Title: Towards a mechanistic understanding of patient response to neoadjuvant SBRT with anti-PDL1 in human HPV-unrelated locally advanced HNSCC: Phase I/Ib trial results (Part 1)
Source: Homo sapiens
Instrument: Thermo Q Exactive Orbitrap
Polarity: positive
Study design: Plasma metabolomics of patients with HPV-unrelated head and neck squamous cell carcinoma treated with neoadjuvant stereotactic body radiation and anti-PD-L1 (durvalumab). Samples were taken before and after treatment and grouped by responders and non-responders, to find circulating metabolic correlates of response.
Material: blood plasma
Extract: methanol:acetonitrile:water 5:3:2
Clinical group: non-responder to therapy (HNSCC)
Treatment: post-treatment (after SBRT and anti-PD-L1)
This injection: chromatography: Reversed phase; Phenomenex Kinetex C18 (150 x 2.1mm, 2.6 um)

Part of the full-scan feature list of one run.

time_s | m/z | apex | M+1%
41 | 127.075 | 9.5e4 | -
41 | 240.925 | 9.5e4 | -
41 | 181.999 | 7.7e4 | -
42 | 81.018 | 1.4e5 | -
42 | 75.045 | 1.3e5 | -
42 | 508.188 | 8.7e4 | -
42 | 98.061 | 8.4e4 | -
42 | 201.087 | 7.4e4 | -
42 | 184.097 | 5.4e4 | -
42 | 86.061 | 2.5e5 | -
42 | 84.056 | 2.2e5 | -
42 | 195.102 | 4.0e4 | -
42 | 85.048 | 3.1e4 | -
43 | 345.962 | 6.7e4 | -
43 | 158.154 | 6.3e4 | -
43 | 115.958 | 5.2e4 | -
43 | 81.034 | 3.7e4 | -
43 | 127.075 | 7.4e4 | -
43 | 385.980 | 5.7e4 | -
43 | 263.123 | 5.6e4 | -
43 | 718.021 | 5.4e4 | -
43 | 288.004 | 5.4e4 | -
43 | 262.140 | 5.3e4 | -
43 | 168.961 | 5.1e4 | -
43 | 716.024 | 4.9e4 | -
43 | 720.018 | 4.3e4 | -
43 | 162.076 | 2.0e5 | -
43 | 338.050 | 2.0e5 | -
43 | 205.082 | 2.0e5 | -
43 | 323.980 | 1.9e5 | -
43 | 445.120 | 1.9e5 | 37
43 | 131.010 | 1.8e5 | -
43 | 205.118 | 1.7e5 | -
43 | 169.061 | 1.7e5 | -
43 | 90.092 | 1.6e5 | -
43 | 218.984 | 1.6e5 | -
43 | 156.984 | 1.5e5 | -
43 | 187.071 | 1.5e5 | -
43 | 359.957 | 1.5e5 | -
43 | 125.082 | 1.3e5 | -
43 | 154.086 | 1.3e5 | -
43 | 343.005 | 1.2e5 | -
43 | 112.076 | 1.1e5 | -
43 | 361.954 | 1.0e5 | -
43 | 87.081 | 8.6e4 | -
43 | 345.002 | 8.1e4 | -
43 | 519.138 | 7.8e4 | 54
43 | 341.008 | 7.2e4 | -
43 | 116.011 | 6.7e4 | -
43 | 325.977 | 6.2e4 | -
43 | 144.138 | 5.8e4 | -
43 | 120.012 | 5.4e4 | -
43 | 138.066 | 5.0e4 | -
43 | 317.056 | 4.6e4 | -
43 | 337.996 | 4.5e4 | -
43 | 145.041 | 4.4e4 | -
43 | 186.062 | 4.1e4 | -
43 | 347.000 | 3.7e4 | -
43 | 127.058 | 3.5e4 | -
44 | 150.038 | 7.6e4 | -
44 | 180.069 | 4.7e4 | -
44 | 227.164 | 3.5e4 | -
44 | 269.247 | 3.1e4 | -
44 | 713.066 | 2.1e5 | -
44 | 715.063 | 1.6e5 | -
44 | 717.060 | 1.1e5 | -
44 | 446.053 | 8.1e4 | -
44 | 342.044 | 6.5e4 | -
44 | 719.057 | 4.6e4 | -
44 | 393.050 | 3.6e4 | -
44 | 324.217 | 3.6e4 | -
44 | 181.037 | 3.6e4 | -
45 | 711.069 | 1.7e5 | -
45 | 177.043 | 9.9e4 | -
45 | 709.072 | 9.1e4 | -
45 | 179.040 | 9.0e4 | -
45 | 153.022 | 6.9e4 | -
45 | 121.101 | 3.5e4 | -
45 | 159.102 | 2.8e4 | -
47 | 172.169 | 2.8e4 | -
47 | 241.179 | 2.8e4 | -
47 | 117.103 | 9.0e4 | -
47 | 149.027 | 5.9e4 | -
47 | 203.081 | 4.4e4 | -
47 | 182.117 | 3.6e4 | -
47 | 131.061 | 3.5e4 | -
47 | 192.032 | 3.4e4 | -
47 | 150.055 | 3.2e4 | -
47 | 193.122 | 2.6e4 | -
47 | 133.101 | 2.6e4 | -
47 | 237.221 | 2.5e4 | -
48 | 129.055 | 2.5e5 | -
48 | 372.101 | 2.1e5 | -
48 | 340.047 | 1.5e5 | -
48 | 146.053 | 1.3e5 | -
48 | 336.053 | 1.0e5 | -
48 | 143.070 | 7.3e4 | -
48 | 593.157 | 6.4e4 | 52
48 | 133.968 | 4.8e4 | -
48 | 215.066 | 4.5e4 | -
48 | 174.995 | 3.3e4 | -
48 | 201.148 | 3.2e4 | -
48 | 168.049 | 3.0e4 | -
48 | 595.135 | 2.7e4 | -
48 | 134.060 | 2.5e4 | -
48 | 89.072 | 3.8e4 | -
48 | 144.048 | 2.8e4 | -
48 | 99.092 | 2.7e4 | -
49 | 147.044 | 5.8e4 | -
49 | 121.065 | 2.4e4 | -
49 | 176.055 | 2.3e4 | -
50 | 169.097 | 4.8e4 | -
50 | 403.968 | 4.0e4 | -
50 | 202.118 | 3.8e4 | -
50 | 159.102 | 3.8e4 | -
50 | 379.990 | 3.4e4 | -
50 | 215.164 | 3.2e4 | -
50 | 374.097 | 3.1e4 | -
50 | 192.069 | 2.9e4 | -
50 | 112.062 | 2.7e4 | -
50 | 205.029 | 6.1e4 | -
50 | 119.049 | 6.0e4 | -
50 | 125.024 | 2.6e4 | -
51 | 281.922 | 8.7e4 | -
51 | 220.953 | 4.7e4 | -
51 | 185.092 | 2.9e4 | -
51 | 230.990 | 5.4e4 | -
51 | 315.080 | 4.3e4 | -
51 | 149.940 | 4.0e4 | -
51 | 186.993 | 3.9e4 | -
51 | 322.949 | 3.7e4 | -
52 | 242.982 | 2.5e5 | -
52 | 129.018 | 2.0e5 | -
52 | 147.029 | 1.7e5 | -
52 | 229.155 | 1.5e5 | -
52 | 175.024 | 1.4e5 | -
52 | 139.003 | 7.6e4 | -
52 | 291.951 | 5.4e4 | -
52 | 166.943 | 4.4e4 | -
52 | 174.953 | 4.3e4 | -
52 | 443.986 | 4.2e4 | -
52 | 176.030 | 4.1e4 | -
52 | 111.008 | 3.7e4 | -
52 | 150.027 | 3.2e4 | -
52 | 233.982 | 3.2e4 | -
52 | 190.107 | 2.8e4 | -
52 | 193.034 | 2.5e5 | -
52 | 75.056 | 2.4e5 | -
52 | 183.084 | 1.7e5 | -
52 | 172.956 | 1.4e5 | -
52 | 155.107 | 1.3e5 | -
52 | 236.998 | 1.3e5 | -
52 | 158.081 | 1.1e5 | -
52 | 189.959 | 9.2e4 | -
52 | 127.075 | 9.2e4 | -
52 | 81.071 | 6.2e4 | -
52 | 183.138 | 5.3e4 | -
52 | 166.058 | 5.0e4 | -
52 | 335.977 | 4.8e4 | -
52 | 157.013 | 4.7e4 | -
52 | 174.034 | 4.6e4 | -
52 | 187.133 | 3.9e4 | -
52 | 174.957 | 3.8e4 | -
52 | 211.169 | 3.5e4 | -
52 | 95.050 | 3.5e4 | -
52 | 170.981 | 2.7e4 | -
52 | 191.956 | 2.7e4 | -
52 | 219.966 | 4.7e4 | -
52 | 88.113 | 3.1e4 | -
53 | 162.058 | 7.7e4 | -
53 | 204.063 | 3.6e4 | -
53 | 112.062 | 3.1e4 | -
54 | 167.963 | 3.1e4 | -
55 | 82.538 | 1.4e5 | -
55 | 190.979 | 7.0e4 | -
55 | 205.086 | 6.9e4 | -
55 | 199.169 | 5.9e4 | -
55 | 199.046 | 3.9e4 | -
55 | 195.102 | 3.5e4 | -
55 | 125.043 | 3.3e4 | -
55 | 194.975 | 3.1e4 | -
55 | 73.066 | 3.0e4 | -
55 | 110.522 | 2.5e4 | -
55 | 214.003 | 1.4e5 | -
55 | 168.013 | 9.0e4 | -
55 | 190.987 | 6.8e4 | -
55 | 149.953 | 3.8e4 | -
55 | 114.972 | 1.5e5 | -
55 | 363.035 | 3.8e4 | -
55 | 159.065 | 3.5e4 | -
55 | 100.012 | 2.7e4 | -
55 | 129.091 | 2.7e4 | -
55 | 185.092 | 2.7e4 | -
55 | 148.097 | 2.4e4 | -
56 | 111.985 | 9.8e4 | -
56 | 91.028 | 3.2e4 | -
56 | 152.036 | 2.9e4 | -
56 | 182.117 | 2.9e4 | -
58 | 107.071 | 4.0e4 | -
58 | 262.038 | 1.1e5 | -
58 | 276.144 | 4.9e4 | -
58 | 183.065 | 4.7e4 | -
58 | 146.961 | 4.3e4 | -
58 | 196.008 | 4.1e4 | -
58 | 374.098 | 3.0e4 | -
59 | 141.055 | 4.9e4 | -
59 | 185.154 | 4.7e4 | -
59 | 209.153 | 3.5e4 | -
59 | 140.996 | 3.1e4 | -
59 | 96.961 | 3.1e4 | -
59 | 187.071 | 2.9e4 | -
59 | 297.242 | 2.4e4 | -
59 | 129.055 | 2.2e5 | -
59 | 139.075 | 9.6e4 | -
59 | 201.076 | 5.4e4 | -
59 | 174.953 | 3.4e4 | -
59 | 193.122 | 2.7e4 | -
59 | 109.065 | 2.6e4 | -
59 | 73.533 | 2.5e4 | -
60 | 107.086 | 2.3e4 | -
60 | 226.084 | 6.0e4 | -
60 | 82.066 | 4.0e4 | -
60 | 192.976 | 3.4e4 | -
60 | 112.062 | 2.8e4 | -
61 | 218.139 | 1.5e5 | -
61 | 211.133 | 2.9e4 | -
61 | 151.087 | 2.6e4 | -
61 | 73.066 | 2.6e4 | -
61 | 434.169 | 1.8e5 | 36
61 | 153.998 | 1.0e5 | -
61 | 657.226 | 4.0e4 | -
61 | 100.048 | 2.9e4 | -
61 | 126.046 | 2.8e4 | -
62 | 129.055 | 2.2e5 | -
62 | 98.513 | 1.7e5 | -
62 | 184.985 | 1.4e5 | -
62 | 154.050 | 7.1e4 | -
62 | 95.044 | 5.0e4 | -
62 | 89.507 | 4.4e4 | -
62 | 165.091 | 3.1e4 | -
62 | 88.113 | 2.7e4 | -
62 | 210.112 | 2.6e4 | -
62 | 406.138 | 5.4e4 | -
62 | 167.055 | 2.4e5 | -
62 | 101.060 | 1.0e5 | -
62 | 298.081 | 9.9e4 | -
62 | 212.092 | 4.1e4 | -
62 | 411.093 | 4.0e4 | -
62 | 228.232 | 3.3e4 | -
62 | 232.980 | 3.1e4 | -
62 | 224.128 | 3.0e4 | -
62 | 263.149 | 2.9e4 | -
62 | 152.082 | 2.4e4 | -
63 | 169.977 | 1.6e5 | -
63 | 217.998 | 3.2e4 | -
63 | 181.993 | 3.2e4 | -
63 | 199.108 | 2.5e4 | -
64 | 128.082 | 3.4e4 | -
64 | 117.074 | 3.1e4 | -
64 | 197.117 | 3.0e4 | -
64 | 102.013 | 4.0e4 | -
64 | 146.060 | 2.7e4 | -
64 | 152.107 | 2.4e4 | -
65 | 480.157 | 1.7e5 | -
65 | 171.034 | 9.5e4 | -
65 | 510.185 | 5.0e4 | -
65 | 110.009 | 4.2e4 | -
65 | 164.067 | 3.6e4 | -
65 | 174.957 | 3.5e4 | -
65 | 169.046 | 3.5e4 | -
65 | 177.087 | 3.0e4 | -
65 | 197.992 | 3.0e4 | -
65 | 149.940 | 2.8e4 | -
65 | 762.178 | 2.6e4 | -
65 | 113.108 | 2.6e4 | -
65 | 129.055 | 2.0e5 | -
65 | 265.203 | 3.8e4 | -
65 | 109.065 | 2.9e4 | -
65 | 182.117 | 2.9e4 | -
65 | 214.107 | 2.9e4 | -
65 | 107.086 | 2.6e4 | -
66 | 173.030 | 4.9e4 | -
66 | 91.028 | 3.7e4 | -
66 | 94.546 | 3.6e4 | -
66 | 186.112 | 2.9e4 | -
66 | 115.964 | 5.5e4 | -
66 | 301.141 | 2.5e4 | -
67 | 612.161 | 4.2e4 | -
67 | 357.066 | 3.8e4 | -
67 | 181.988 | 3.2e4 | -
67 | 150.055 | 3.1e4 | -
67 | 135.117 | 3.1e4 | -
67 | 241.179 | 2.7e4 | -
67 | 110.522 | 2.7e4 | -
67 | 89.072 | 2.7e4 | -
67 | 143.040 | 2.6e5 | -
67 | 85.077 | 2.4e5 | -
67 | 130.008 | 1.8e5 | -
67 | 145.035 | 1.2e5 | -
67 | 176.013 | 1.1e5 | -
67 | 87.092 | 8.4e4 | -
67 | 126.103 | 7.1e4 | -
67 | 185.023 | 6.9e4 | -
67 | 185.983 | 6.7e4 | -
67 | 141.983 | 6.3e4 | -
67 | 168.077 | 5.8e4 | -
67 | 199.029 | 5.8e4 | -
67 | 186.981 | 5.3e4 | -
67 | 153.033 | 4.5e4 | -
67 | 192.065 | 3.9e4 | -
67 | 182.092 | 3.9e4 | -
67 | 176.030 | 3.6e4 | -
67 | 152.036 | 3.5e4 | -
67 | 120.981 | 3.2e4 | -
67 | 154.123 | 3.1e4 | -
67 | 190.107 | 3.1e4 | -
67 | 76.076 | 3.0e4 | -
67 | 205.107 | 2.6e4 | -
67 | 140.082 | 3.8e4 | -
67 | 131.049 | 3.7e4 | -
67 | 157.988 | 2.4e4 | -
68 | 119.082 | 2.4e4 | -
68 | 94.547 | 2.4e4 | -
69 | 187.071 | 2.9e4 | -
69 | 193.122 | 2.3e4 | -
69 | 100.510 | 2.8e4 | -
69 | 70.030 | 3.7e4 | -
69 | 111.541 | 2.8e4 | -
70 | 269.247 | 3.0e4 | -
71 | 106.050 | 2.5e4 | -
71 | 99.513 | 6.9e4 | -
71 | 96.961 | 3.3e4 | -
71 | 168.055 | 2.6e4 | -
71 | 154.967 | 4.5e4 | -
71 | 215.164 | 2.6e4 | -
71 | 667.175 | 2.5e4 | -
72 | 208.097 | 2.6e4 | -
73 | 129.055 | 2.0e5 | -
73 | 69.034 | 5.5e4 | -
73 | 253.216 | 2.3e4 | -
73 | 70.013 | 5.3e4 | -
73 | 211.133 | 3.0e4 | -
73 | 297.242 | 2.8e4 | -
74 | 199.108 | 2.6e4 | -
74 | 177.087 | 2.5e4 | -
74 | 115.095 | 2.4e4 | -
74 | 113.108 | 3.1e4 | -
75 | 128.019 | 1.4e5 | -
75 | 332.206 | 4.2e4 | -
75 | 301.141 | 3.9e4 | -
75 | 129.018 | 2.6e4 | -
75 | 76.077 | 2.4e4 | -
76 | 153.127 | 4.1e4 | -
76 | 167.081 | 3.4e4 | -
76 | 141.051 | 3.0e4 | -
76 | 220.953 | 2.6e4 | -
76 | 198.112 | 2.5e4 | -
76 | 89.072 | 3.0e4 | -
76 | 103.087 | 2.6e4 | -
77 | 129.055 | 2.2e5 | -
77 | 151.075 | 5.9e4 | -
77 | 337.074 | 5.6e4 | -
77 | 102.971 | 5.0e4 | -
77 | 482.153 | 4.2e4 | -
77 | 172.206 | 3.9e4 | -
77 | 436.166 | 3.7e4 | -
77 | 510.185 | 3.6e4 | -
77 | 129.091 | 3.4e4 | -
77 | 263.149 | 3.1e4 | -
77 | 134.060 | 3.0e4 | -
77 | 613.163 | 2.7e4 | -
77 | 190.993 | 2.7e4 | -
77 | 389.973 | 2.7e4 | -
77 | 200.201 | 2.5e4 | -
77 | 148.018 | 1.8e5 | -
77 | 111.092 | 5.2e4 | -
77 | 162.007 | 4.3e4 | -
77 | 137.071 | 3.3e4 | -
77 | 197.992 | 2.8e4 | -
78 | 174.957 | 3.0e4 | -
80 | 209.092 | 1.1e5 | -
80 | 301.141 | 2.5e4 | -
80 | 161.969 | 3.9e4 | -
80 | 269.247 | 3.1e4 | -
80 | 201.148 | 3.1e4 | -
80 | 193.122 | 2.6e4 | -
80 | 121.065 | 2.4e4 | -
80 | 163.112 | 2.3e4 | -
81 | 168.016 | 3.7e4 | -
81 | 125.043 | 2.8e4 | -
81 | 125.023 | 2.8e4 | -
81 | 205.107 | 2.5e4 | -
81 | 99.056 | 1.6e5 | -
81 | 156.966 | 4.7e4 | -
81 | 116.043 | 3.3e4 | -
81 | 217.998 | 2.6e4 | -
81 | 141.051 | 2.6e4 | -
81 | 107.086 | 2.4e4 | -
82 | 149.045 | 1.1e5 | -
82 | 113.096 | 3.2e4 | -
